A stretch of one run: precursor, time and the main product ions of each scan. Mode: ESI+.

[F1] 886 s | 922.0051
<msms>
  <pt x="64.9769" i="740"/>
  <pt x="113.0576" i="575"/>
  <pt x="129.9391" i="433"/>
  <pt x="199.0518" i="425"/>
  <pt x="299.9234" i="489"/>
  <pt x="399.2416" i="344"/>
  <pt x="678.9822" i="319"/>
  <pt x="789.9897" i="680"/>
  <pt x="790.9827" i="423"/>
  <pt x="922.0065" i="1000"/>
</msms>

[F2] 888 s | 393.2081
<msms>
  <pt x="89.0592" i="423"/>
  <pt x="256.8927" i="55"/>
  <pt x="288.2314" i="38"/>
  <pt x="376.2591" i="330"/>
  <pt x="376.8499" i="25"/>
  <pt x="393.2044" i="1000"/>
</msms>

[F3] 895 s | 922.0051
<msms>
  <pt x="75.0041" i="174"/>
  <pt x="86.0960" i="115"/>
  <pt x="176.9642" i="161"/>
  <pt x="301.9223" i="307"/>
  <pt x="582.9630" i="226"/>
  <pt x="643.5800" i="86"/>
  <pt x="678.9501" i="218"/>
  <pt x="789.9935" i="232"/>
  <pt x="790.9965" i="134"/>
  <pt x="922.0012" i="1000"/>
</msms>

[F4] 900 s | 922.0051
<msms>
  <pt x="69.0681" i="168"/>
  <pt x="259.9290" i="238"/>
  <pt x="291.9337" i="183"/>
  <pt x="297.9290" i="125"/>
  <pt x="354.9754" i="170"/>
  <pt x="432.9289" i="161"/>
  <pt x="570.9513" i="181"/>
  <pt x="677.9728" i="164"/>
  <pt x="789.9893" i="522"/>
  <pt x="922.0060" i="1000"/>
</msms>

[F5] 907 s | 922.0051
<msms>
  <pt x="95.0087" i="106"/>
  <pt x="228.9132" i="22"/>
  <pt x="229.9205" i="41"/>
  <pt x="646.2010" i="8"/>
  <pt x="789.9962" i="18"/>
  <pt x="852.7719" i="76"/>
  <pt x="922.0068" i="1000"/>
</msms>

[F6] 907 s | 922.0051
<msms>
  <pt x="229.9202" i="294"/>
  <pt x="259.9288" i="245"/>
  <pt x="321.9260" i="261"/>
  <pt x="453.9469" i="167"/>
  <pt x="543.9539" i="94"/>
  <pt x="769.9788" i="98"/>
  <pt x="789.9871" i="886"/>
  <pt x="790.9925" i="197"/>
  <pt x="791.9854" i="192"/>
  <pt x="922.0057" i="1000"/>
</msms>

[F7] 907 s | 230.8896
<msms>
  <pt x="56.9644" i="1000"/>
  <pt x="70.0642" i="519"/>
  <pt x="70.0872" i="23"/>
  <pt x="72.9371" i="670"/>
  <pt x="84.9616" i="148"/>
  <pt x="112.8990" i="809"/>
  <pt x="114.9837" i="161"/>
  <pt x="143.8604" i="52"/>
  <pt x="144.0777" i="26"/>
  <pt x="149.0803" i="318"/>
</msms>

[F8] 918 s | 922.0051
<msms>
  <pt x="89.0582" i="190"/>
  <pt x="111.9742" i="165"/>
  <pt x="227.9219" i="200"/>
  <pt x="259.9760" i="111"/>
  <pt x="433.9375" i="120"/>
  <pt x="543.9609" i="137"/>
  <pt x="565.9620" i="203"/>
  <pt x="677.9836" i="154"/>
  <pt x="789.9863" i="214"/>
  <pt x="922.0117" i="1000"/>
</msms>

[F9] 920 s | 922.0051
<msms>
  <pt x="83.9793" i="41"/>
  <pt x="95.0092" i="71"/>
  <pt x="184.0726" i="132"/>
  <pt x="258.9596" i="34"/>
  <pt x="268.9163" i="97"/>
  <pt x="565.9568" i="30"/>
  <pt x="613.9535" i="17"/>
  <pt x="702.7847" i="109"/>
  <pt x="789.9713" i="41"/>
  <pt x="922.0090" i="1000"/>
</msms>

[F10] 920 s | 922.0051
<msms>
  <pt x="72.0241" i="215"/>
  <pt x="229.9195" i="348"/>
  <pt x="299.9234" i="130"/>
  <pt x="565.9623" i="223"/>
  <pt x="675.9780" i="214"/>
  <pt x="677.9762" i="512"/>
  <pt x="743.6562" i="308"/>
  <pt x="789.9849" i="346"/>
  <pt x="790.5911" i="122"/>
  <pt x="922.0084" i="1000"/>
</msms>

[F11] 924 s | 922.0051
<msms>
  <pt x="288.1783" i="18"/>
  <pt x="845.4258" i="22"/>
  <pt x="868.7438" i="73"/>
  <pt x="878.8541" i="18"/>
  <pt x="884.1749" i="19"/>
  <pt x="922.0073" i="1000"/>
</msms>

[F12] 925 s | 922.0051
<msms>
  <pt x="154.9927" i="196"/>
  <pt x="155.9773" i="163"/>
  <pt x="175.9872" i="147"/>
  <pt x="321.9257" i="215"/>
  <pt x="521.9551" i="105"/>
  <pt x="533.5472" i="104"/>
  <pt x="677.9788" i="162"/>
  <pt x="789.9833" i="215"/>
  <pt x="791.0013" i="93"/>
  <pt x="922.0150" i="1000"/>
</msms>

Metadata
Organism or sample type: Tunicata
Instrument: 6545 Q-TOF LC/MS
Preparation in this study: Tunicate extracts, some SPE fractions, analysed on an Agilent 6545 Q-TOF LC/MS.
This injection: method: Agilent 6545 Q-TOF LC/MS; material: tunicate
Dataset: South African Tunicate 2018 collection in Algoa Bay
